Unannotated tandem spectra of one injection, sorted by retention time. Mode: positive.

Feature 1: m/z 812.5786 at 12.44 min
mz,intensity
150.1298,100
226.9549,89
184.0725,54
146.9807,39
336.9288,34
362.9331,27
404.9215,25
265.9626,23
200.9530,21
812.5901,20
810.5906,19
430.9190,19
135.1064,18
285.1735,16
472.9005,16
352.8988,15
744.5413,15
134.0973,14
183.0859,14
185.0814,14
783.5712,14
265.2579,14
537.2729,14
135.0056,13
363.9562,13
627.5383,13
242.9232,13
304.1312,13

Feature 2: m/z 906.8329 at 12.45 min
mz,intensity
430.9160,100
566.8941,96
226.9533,84
498.9050,76
362.9332,68
158.9669,46
499.9081,43
769.5909,35
567.8813,31
406.9851,30
227.9556,23
336.9185,23
560.8450,23
270.9868,23
565.1990,23
265.9780,21
702.8759,21
363.9352,21
333.9515,21
670.4247,21
228.9513,20
634.8957,20
229.0085,20
317.0554,20
366.9368,20
694.8420,20
399.2134,19
674.2021,19

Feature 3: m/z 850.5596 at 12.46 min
mz,intensity
226.9532,100
782.5760,73
783.5721,49
120.9911,20
265.9645,19
158.9645,17
514.9246,17
608.8884,17
657.5273,17
724.5126,17
444.9162,17
724.4771,16
336.9257,16
846.6267,16
401.9340,16
466.8669,15
615.1660,15
150.1317,15
469.9380,15
189.1399,15
308.9922,15
362.9296,15
732.9439,15
525.2455,14
534.8353,14
782.4996,14
146.9904,14
221.9767,14

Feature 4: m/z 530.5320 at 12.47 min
mz,intensity
530.5366,100
158.9661,62
416.1988,57
497.3204,49
193.0802,39
200.9503,38
271.1179,34
472.7940,34
482.3798,33
284.9147,33
527.5239,32
179.0715,31
276.9425,28
321.2436,28
226.9494,28
298.9232,28
487.3361,28
176.0589,26
488.4747,25
376.1704,24
451.2946,18
523.6548,16
523.4955,15

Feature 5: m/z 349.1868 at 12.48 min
mz,intensity
349.1889,100
226.0516,15
214.0109,13
228.0548,11
293.1432,10
344.1867,10
347.3322,10
346.8020,4

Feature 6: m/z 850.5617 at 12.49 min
mz,intensity
783.5784,100
782.5782,72
226.9533,60
723.4854,34
784.5441,30
378.9121,28
508.9492,27
784.5943,27
270.9868,27
375.9427,26
760.8010,26
336.9331,26
582.8815,25
605.4606,25
413.2766,25
567.9007,24
726.4872,24
781.5679,24
640.8649,23
123.1173,23
265.9583,22
200.9546,22
446.8928,22
789.5356,22
540.8978,21
591.4875,21
617.5276,21
815.5428,21

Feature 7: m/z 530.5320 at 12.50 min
mz,intensity
530.5334,100
226.9513,81
158.9664,51
361.2292,49
342.2731,46
330.2485,35
134.9999,32
177.9733,32
190.9264,32
216.9323,32
230.9310,31
482.3754,31
200.9490,30
528.5575,30
255.9348,29
227.0311,28
331.8817,26
441.3259,26
300.1081,26
175.0331,25
242.8519,24
189.0528,23
404.2355,23
528.3979,23
483.3857,23
71.0607,22
243.9375,21
386.1794,19

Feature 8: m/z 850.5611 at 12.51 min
mz,intensity
782.5743,100
226.9541,72
352.8882,52
184.0763,50
446.8942,42
783.5927,42
692.8499,38
158.9691,36
579.9108,35
294.9431,30
227.9611,29
512.1915,29
784.5667,29
514.8932,28
723.4888,28
148.9440,27
606.4698,27
323.1334,27
498.9061,27
784.6297,27
735.5325,26
405.9258,25
598.8286,25
570.8577,25
174.9383,24
436.2233,24
513.1784,24
781.5646,24

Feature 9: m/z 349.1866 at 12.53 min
mz,intensity
349.1833,100
193.0829,42
281.1313,40
347.1876,40
239.0521,36
273.1567,35
240.2814,33
305.1628,32
137.0611,25
303.1844,15

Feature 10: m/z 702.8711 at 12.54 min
mz,intensity
226.9542,100
362.9316,19
158.9663,11
430.9156,10
294.9409,9
200.9518,5
419.3351,4
227.9633,4
495.1037,4

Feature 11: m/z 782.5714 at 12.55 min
mz,intensity
782.5750,100
723.4988,76
184.0741,62
226.9526,58
724.5025,34
265.9617,31
336.9295,30
430.9231,28
599.5080,27
158.9648,23
600.5014,22
146.9814,21
406.9329,20
147.9862,19
309.0026,19
465.8698,19
498.9194,19
432.9043,17
118.1209,17
208.0094,16
577.5147,16
743.3633,16
183.8812,16
446.9032,16
515.9277,16
685.8636,16
277.1777,16
253.0742,15

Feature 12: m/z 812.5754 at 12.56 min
mz,intensity
150.1286,100
200.9508,33
336.9267,30
265.9706,30
472.9090,30
270.9755,28
226.9539,26
430.9214,25
540.9071,24
810.6146,22
151.1299,22
362.9322,21
294.9369,20
404.9181,16
184.0782,15
207.9950,15
389.3185,15
123.0444,14
474.9538,14
401.9385,13
549.4971,13
798.5646,13
137.0626,13
266.9623,13
683.5079,13
218.9184,12
242.9294,12
782.5638,12

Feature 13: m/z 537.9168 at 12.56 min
mz,intensity
200.9543,100
129.9897,75
158.9658,45
226.9483,36
310.9228,33
230.9310,31
201.0139,29
282.2704,29
336.9587,29
482.5284,28
197.9709,27
265.9734,26
237.1154,26
535.4891,24
254.2883,23
492.5613,21
476.5620,20
536.3230,20
218.9184,20
282.3139,20
360.3220,19
151.0402,19
336.9295,18
335.1965,16
496.3045,16
129.9084,16
520.5671,16
90.9753,15

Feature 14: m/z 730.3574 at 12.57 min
mz,intensity
730.3568,100
591.4949,77
184.0744,75
158.9694,53
430.9164,53
337.2731,48
338.2810,46
135.1156,37
587.5590,35
466.3209,34
136.0054,33
591.5718,32
669.3481,31
727.4816,31
226.9506,29
292.9865,29
362.9277,29
685.4623,28
661.6214,27
727.3940,27
129.9855,27
304.8813,26
668.4937,26
120.9868,26
352.8957,26
685.4195,26
591.5359,25
197.9752,25

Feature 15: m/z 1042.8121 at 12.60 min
mz,intensity
430.9167,100
702.8797,85
634.8754,75
226.9557,69
806.3333,55
531.5482,51
498.9082,45
150.9350,40
566.8995,38
770.8488,37
90.9790,36
567.0884,36
250.1793,35
216.9235,34
858.5103,34
134.9976,33
335.1783,33
446.3068,33
667.5369,32
769.5488,30
240.0871,29
881.8521,29
260.9580,29
294.9417,28
532.5594,28
810.6057,28
816.4127,28
980.5173,28

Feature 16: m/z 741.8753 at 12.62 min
mz,intensity
226.9538,100
336.9279,77
200.9552,71
265.9666,56
404.9235,53
683.4943,38
430.9208,37
362.9286,31
184.0748,29
401.9479,27
685.5275,25
158.9633,23
187.0088,21
303.9160,19
437.1882,19
383.1349,18
146.9783,18
537.5306,18
243.9486,17
281.1113,17
235.1327,17
376.8887,16
402.9481,16
106.9495,16
511.9348,16
382.2939,16
538.9302,16
608.4269,16

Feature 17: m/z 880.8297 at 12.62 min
mz,intensity
226.9542,100
608.8893,63
469.9337,61
741.8783,51
540.8979,50
537.9072,46
158.9646,38
742.5637,35
742.8588,35
249.1195,34
472.9071,34
770.8433,33
605.8956,32
336.9550,32
362.9409,32
404.9263,32
742.5991,32
438.9460,30
744.8672,30
285.0021,29
336.9221,29
498.8972,29
746.8971,29
742.5786,28
270.9803,28
610.9196,28
731.7752,28
210.9561,27

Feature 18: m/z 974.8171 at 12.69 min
mz,intensity
430.9137,100
226.9522,78
566.8914,53
498.9092,45
630.6258,35
431.9191,33
634.8678,30
362.9323,30
567.8968,24
770.8402,24
634.8830,19
631.6284,18
702.8663,18
129.9878,17
264.2670,17
501.3896,16
954.7209,16
294.9409,15
383.3102,15
158.9631,15
608.8768,15
417.0600,15
613.5972,15
972.7367,14
619.8246,14
850.6677,14
465.9170,14
768.6041,14

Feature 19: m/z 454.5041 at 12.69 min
mz,intensity
254.2859,100
226.2453,99
226.9591,97
288.3313,94
452.2379,90
258.2772,87
198.2278,86
281.0980,86
282.3206,86
286.0278,86
221.9204,84
286.2937,83
200.9546,79
436.4942,79
261.0287,74
237.1083,73
388.8827,69
205.0862,66
249.1824,64
269.0769,64
162.9478,63
394.2939,61
230.9235,60
452.5118,57
208.9462,56
255.2985,54
165.0530,53
385.1945,53

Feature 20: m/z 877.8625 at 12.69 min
mz,intensity
226.9534,100
404.9208,82
362.9315,66
401.9346,55
469.9194,45
430.9219,42
778.7908,35
583.8743,34
646.4290,34
134.9976,33
200.9490,33
158.9786,32
470.7969,32
743.5884,32
242.0121,31
624.8639,31
808.5782,30
294.9460,29
364.9342,28
608.8789,28
707.9026,28
700.7511,27
448.9258,27
566.8885,26
629.2395,26
527.2452,26
806.5234,26
336.9312,25

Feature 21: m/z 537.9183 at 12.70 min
mz,intensity
200.9534,100
265.9611,45
129.9898,41
158.9625,35
254.2819,28
197.9742,24
197.0326,22
536.3414,22
252.2643,20
177.0823,19
350.2239,18
490.5486,18
266.9688,18
145.1407,17
106.9515,16
255.2889,16
434.9025,16
336.9149,15
362.9258,15
132.9911,15
366.9101,14
232.9254,14
283.2845,14
226.9577,13
302.2183,13
282.3172,13
308.8942,13
439.2129,13

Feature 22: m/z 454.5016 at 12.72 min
mz,intensity
454.5007,100
254.2829,31
226.2530,25
317.2148,24
436.4825,23
255.2953,20
258.2867,19
226.9560,18
256.0558,18
301.1433,17
439.1712,17
123.0466,16
235.1296,16
385.1671,16
150.1634,16
214.2497,16
288.8824,16
230.2519,15
286.3038,15
181.9540,15
158.9682,14
227.2578,14
319.1496,14
437.5045,12
226.2880,12
249.9275,12
439.3672,11
282.3139,11

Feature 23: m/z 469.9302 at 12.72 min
mz,intensity
200.9524,100
129.9901,79
319.1781,60
261.1477,55
267.1152,54
172.1200,53
158.9665,51
467.3130,51
150.1305,49
198.0200,48
130.9927,47
204.1439,47
217.1023,46
467.5379,44
197.9719,42
268.9561,42
308.9467,42
226.9607,40
217.0818,39
226.0605,39
206.0535,35
267.0632,33
162.0547,32
314.0080,22
268.0202,15

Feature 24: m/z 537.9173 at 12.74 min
mz,intensity
200.9534,100
129.9868,51
265.9607,36
197.9724,25
226.9592,21
252.9761,20
368.1386,19
255.2921,18
331.2475,18
519.4370,18
254.2883,17
356.8773,17
281.1147,17
256.2820,17
227.9586,16
242.9263,16
282.3139,16
198.9593,15
535.6135,15
199.0323,15
257.1461,15
460.8617,15
283.2845,14
370.8893,14
492.5467,14
518.4305,12
158.9585,11
422.8514,11

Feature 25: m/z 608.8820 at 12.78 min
mz,intensity
200.9529,100
226.9522,70
135.0016,40
243.9448,28
336.9310,24
265.9682,22
282.3072,17
203.0620,17
270.9823,17
599.5155,17
223.0960,16
299.1091,16
540.3172,14
137.1310,14
472.3614,13
334.2352,13
307.1791,13
340.9048,13
251.1340,13
362.9288,13
463.8701,12
311.0245,12
538.6300,12
576.8839,12
294.9519,12
574.3389,12
293.1364,11
90.9790,11

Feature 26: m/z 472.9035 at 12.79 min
mz,intensity
200.9539,100
129.9890,92
135.0034,68
158.9658,49
270.9836,38
406.3389,33
215.0691,31
130.9858,30
343.9873,28
140.9586,27
265.9682,27
150.1259,26
276.1383,25
330.8881,25
247.1320,24
471.3365,22
184.9812,21
334.8650,20
374.8437,20
430.1302,20
470.3306,19
338.0299,13

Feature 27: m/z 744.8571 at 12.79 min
mz,intensity
265.9599,100
184.0740,99
336.9308,88
226.9528,76
200.9529,75
158.9661,69
742.5972,60
270.9783,59
605.5585,54
404.9208,46
430.9142,46
683.5061,45
339.2874,43
362.9359,38
294.9405,35
684.5069,35
164.0089,35
606.5580,34
373.0080,31
650.8997,30
146.9928,29
177.1697,29
271.9870,29
194.9986,28
401.9409,28
559.5073,28
233.9227,27
566.9130,27

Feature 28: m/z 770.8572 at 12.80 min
mz,intensity
226.9545,100
362.9296,58
430.9166,47
158.9645,21
184.0732,20
709.5161,18
294.9444,18
498.9071,17
710.5316,14
499.8979,8
725.5179,7
164.0046,7
768.5939,7
363.9240,6
297.1469,6
265.9601,6
768.5376,6
164.9891,6
488.8751,5
336.9185,5
364.9228,5
366.9711,5
186.0737,5
311.9870,5
90.9772,5
432.9250,5
133.1035,5
684.5196,5

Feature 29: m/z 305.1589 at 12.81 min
mz,intensity
305.1583,100
212.2411,54
91.0588,47
120.0844,46
303.1879,45
136.1145,44
172.1174,38
288.1421,22

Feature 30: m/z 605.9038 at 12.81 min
mz,intensity
200.9533,100
265.9616,49
226.9502,34
197.9602,22
129.9872,21
243.9460,20
380.8671,19
106.9557,19
207.1062,19
284.3070,18
135.0069,17
253.1154,17
412.8357,17
604.3780,17
262.9260,16
366.2813,16
132.9865,16
296.9891,16
367.8981,16
362.9334,15
575.6131,15
538.2328,14
604.3892,14
154.0612,14
533.2532,14
298.9209,14
243.0939,13
249.1572,13

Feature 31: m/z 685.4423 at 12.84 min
mz,intensity
685.4384,100
683.4236,59
670.5742,50
618.5631,47
197.9752,46
226.9547,45
439.1962,39
618.5278,39
329.2474,34
330.8962,33
150.1268,33
339.3082,33
218.9245,32
430.9066,32
335.2147,31
216.9323,31
129.9878,30
383.1310,29
294.9397,29
345.9501,29
465.2277,29
618.5220,29
135.0045,28
136.1191,28
533.0327,28
617.5771,28
242.9357,27
627.5233,27

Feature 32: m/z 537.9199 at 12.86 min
mz,intensity
200.9529,100
129.9881,62
226.9520,45
158.9674,40
198.9833,34
284.3037,31
132.9887,29
228.9935,29
265.9715,28
269.9558,27
134.9999,27
251.1403,26
297.1504,25
334.1079,25
184.0972,24
268.2875,24
535.3441,24
535.2727,21
249.1855,20
367.1922,20
254.2851,20
283.3146,20
307.9680,20
197.9775,19
332.8831,19
492.5429,18
534.6052,18
243.9448,18

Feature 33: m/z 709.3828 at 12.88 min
mz,intensity
226.9549,100
643.5434,84
158.9653,57
709.3782,42
362.9242,29
380.9581,28
265.9602,28
324.0141,27
353.0228,26
217.1170,25
301.2238,24
148.9392,23
197.9780,23
369.8934,22
643.5376,22
664.4913,22
692.8448,22
242.9822,22
372.1667,22
439.1494,21
370.0312,21
510.5668,21
430.9124,20
216.9264,20
325.0215,19
389.9667,19
400.3475,19
471.9592,19

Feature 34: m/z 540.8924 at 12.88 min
mz,intensity
200.9531,100
135.0021,37
129.9882,20
307.1582,19
265.9715,17
226.9711,17
283.9012,15
197.9696,14
132.9635,13
255.2902,13
226.9475,13
130.9974,12
254.3009,12
285.0693,12
298.9198,12
134.0166,11
198.9630,11
381.8854,11
202.9911,11
158.9656,11
287.3251,11
174.9410,10
270.9857,10
422.8596,10
434.8900,10
336.9258,10
136.0007,10
153.0500,10

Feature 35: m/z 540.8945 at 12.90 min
mz,intensity
200.9537,100
226.9520,26
135.0013,18
197.9772,16
267.0599,16
270.9840,16
386.1872,16
310.9333,15
366.9025,14
420.8607,14
242.9167,14
265.9715,13
114.1298,13
227.9616,13
271.1507,13
473.8895,12
135.0184,12
283.3146,12
158.9651,11
335.9876,11
130.9858,11
349.1967,11
237.1481,11
448.8499,11
493.5417,10
129.9893,10
279.1660,10
499.3996,10

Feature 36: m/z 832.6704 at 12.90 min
mz,intensity
832.6740,100
226.9526,72
158.9660,37
502.9104,35
420.8911,31
184.0748,31
336.9295,31
774.5090,26
146.9847,25
319.2278,24
265.9618,23
354.9437,23
773.5289,23
311.9378,22
627.5782,22
553.8771,22
376.9659,21
401.9459,21
829.6541,21
582.8793,21
406.9449,21
294.9490,19
355.0825,19
625.8842,19
697.4990,19
422.8841,19
472.9066,19
208.9462,18

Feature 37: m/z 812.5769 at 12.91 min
mz,intensity
150.1291,100
226.9532,47
184.0719,47
336.9304,38
151.1319,34
265.9671,27
404.9200,26
362.9300,26
270.9796,25
264.2680,24
268.9594,24
158.9651,23
540.8904,22
474.9472,22
430.9184,21
149.9415,20
472.9104,19
742.5852,19
207.9942,16
630.6318,15
610.8593,15
395.8842,15
353.9096,14
566.9095,14
546.5573,14
279.0629,13
335.2548,13
634.2919,13

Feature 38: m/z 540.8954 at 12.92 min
mz,intensity
200.9544,100
158.9664,60
226.9539,50
135.0038,37
129.9872,36
119.0051,26
398.8954,26
282.3340,25
150.1244,24
330.8907,23
134.0143,22
203.0960,22
270.9742,21
301.1537,21
451.2734,20
202.9967,19
201.9687,19
202.9637,19
459.9649,18
266.9819,18
268.9431,18
538.5970,17
236.9857,16
298.9202,16
221.1176,16
405.0522,16
420.8484,16
473.3741,15

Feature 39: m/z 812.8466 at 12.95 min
mz,intensity
150.1304,100
472.9139,41
608.8818,29
537.9084,22
810.5965,22
540.9054,21
184.0757,20
430.9182,19
226.9548,16
336.9358,15
158.9727,14
404.9136,14
498.9034,14
780.5468,12
151.1280,12
741.5630,11
185.0760,11
566.8869,11
716.8211,10
651.8851,10
706.8546,10
702.8624,10
745.0283,10
593.5173,9
614.8500,9
794.7897,9
810.5537,9
174.9331,9

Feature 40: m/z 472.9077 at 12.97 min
mz,intensity
135.0018,100
200.9564,50
129.9923,32
471.3757,21
426.1974,20
116.0600,19
471.2850,18
172.1148,18
201.9546,18
471.1165,16
226.9501,15
470.3134,15
158.9656,15
327.2246,15
180.0689,15
197.9780,15
223.0960,14
222.9771,13
134.8381,12
130.9881,11
265.9715,11
403.2078,11
232.9314,9
471.3261,9
470.3954,8
414.2482,8
135.0323,6
201.8160,6

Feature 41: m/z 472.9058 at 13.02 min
mz,intensity
129.9923,100
132.9887,96
200.9547,90
453.3008,50
420.8566,49
265.9618,46
135.0012,45
123.0466,44
339.0259,44
301.1329,43
134.0189,42
208.9548,38
264.8918,38
267.1185,37
380.8555,37
174.1154,36
226.9557,36
471.3486,35
230.9310,33
470.4170,28
317.2149,24
471.2202,23
432.1179,21
201.1973,19
463.3559,19
417.8489,18
201.8302,17
201.1155,16

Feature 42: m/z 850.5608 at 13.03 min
mz,intensity
782.5735,100
226.9543,70
783.5745,69
362.9296,66
723.5054,44
566.8893,39
430.9214,37
242.9263,34
90.9828,30
227.9707,30
724.4991,28
265.9618,26
784.5793,24
378.9198,23
848.5599,23
781.5022,23
502.8703,23
311.9284,22
543.8713,22
146.9759,22
367.0397,21
443.9261,21
420.9138,20
817.6300,20
513.9631,20
773.5290,20
251.1245,19
158.9585,19

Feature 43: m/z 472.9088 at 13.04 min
mz,intensity
200.9579,100
135.0029,71
226.9531,43
201.9631,40
471.3433,32
198.9874,29
101.0640,27
132.9877,27
470.3781,27
209.0757,25
176.9790,24
129.9894,23
270.9705,23
335.1418,23
116.0514,21
172.1148,21
265.9715,19
158.9659,18
471.2461,18
402.1734,17
146.9855,17
469.3298,13
455.3200,13
467.9813,11
301.1398,10
308.9152,8

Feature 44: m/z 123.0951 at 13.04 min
mz,intensity
121.0922,100
106.0665,94
123.0952,62
90.0588,44
106.0891,43
93.0542,38
107.0746,37
120.0844,16
106.1401,12

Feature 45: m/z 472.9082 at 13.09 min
mz,intensity
200.9563,100
146.1206,42
158.9624,38
135.0042,36
437.2423,36
308.9082,35
174.9568,34
136.1122,33
203.0648,32
226.9651,31
301.1329,28
471.3498,28
131.9900,27
129.9919,26
330.8853,26
434.7572,26
417.3893,24
147.9958,23
471.3973,23
269.0018,22
420.8566,18
466.2607,18
106.9474,16
471.3109,14

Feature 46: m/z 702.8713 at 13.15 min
mz,intensity
226.9538,100
362.9315,26
158.9649,13
294.9420,10
430.9202,6

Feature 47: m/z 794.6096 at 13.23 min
mz,intensity
184.0742,100
735.5349,61
794.6052,59
226.9546,29
733.5217,25
504.3575,22
591.5844,19
792.5798,18
304.8918,18
727.5835,17
737.5461,17
146.9870,17
611.5453,17
736.5372,16
768.5938,15
590.8229,15
728.6022,15
430.8116,14
248.2565,14
589.5558,14
358.3075,13
478.3368,13
483.2325,13
763.5593,13
592.5577,13
656.6008,13
723.4860,13
734.5197,13

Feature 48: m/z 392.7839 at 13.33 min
mz,intensity
339.2204,100
340.2313,62
372.2733,59
350.9021,52
295.1996,47
319.1930,42
214.9203,37
329.8869,36
337.2018,34
322.2114,34
220.9359,32
230.8736,31
330.8611,31
344.8923,30
372.1398,30
372.7659,29
173.0246,28
321.2130,28
364.8924,28
319.8917,28
296.8314,27
313.2024,27
315.8876,27
381.2688,27
292.8809,26
342.1847,26
370.2607,26
315.1941,26

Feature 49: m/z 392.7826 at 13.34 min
mz,intensity
339.2269,100
313.2155,87
372.2806,81
214.9212,75
353.8909,71
322.2218,67
320.8955,65
104.1051,61
331.2174,58
188.9187,54
350.9082,53
256.9069,51
319.8954,51
298.9164,49
344.1941,49
295.1975,48
321.2124,48
307.8946,46
286.8901,45
321.3935,45
332.8860,45
334.2025,44
344.9366,44
153.0968,42
250.9344,42
293.8865,42
296.9068,42
337.8690,42

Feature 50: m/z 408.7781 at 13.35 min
mz,intensity
313.2074,100
295.1910,88
332.2200,83
341.2232,63
352.8710,55
352.8978,49
347.9668,48
386.8722,48
368.9983,47
317.2034,46
362.2664,45
348.8732,41
366.8796,41
356.6819,40
357.2432,40
328.9153,40
340.2291,40
319.1994,39
338.3447,39
360.9136,39
397.7753,39
403.8354,39
357.2187,38
355.4126,37
361.3730,37
311.2071,36
320.8763,36
372.8697,36

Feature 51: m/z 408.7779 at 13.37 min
mz,intensity
331.2162,100
295.1937,97
310.9151,93
184.0733,77
301.8344,63
360.6545,63
406.7924,63
336.8418,62
324.9103,60
125.0015,58
282.9128,55
383.3803,55
284.9181,54
362.8689,54
367.2189,54
215.9485,53
341.8903,53
319.2115,52
372.3549,52
317.1991,51
371.8635,51
337.2349,50
351.8571,50
357.3475,50
357.8761,49
376.3673,49
329.2258,48
335.2220,48

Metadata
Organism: Homo sapiens
Mass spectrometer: maXis
Clinical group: cystic fibrosis
Method: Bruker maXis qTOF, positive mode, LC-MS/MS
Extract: ethyl acetate then methanol
Material: sputum
Data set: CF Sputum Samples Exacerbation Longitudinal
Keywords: cystic fibrosis, sputum
Repository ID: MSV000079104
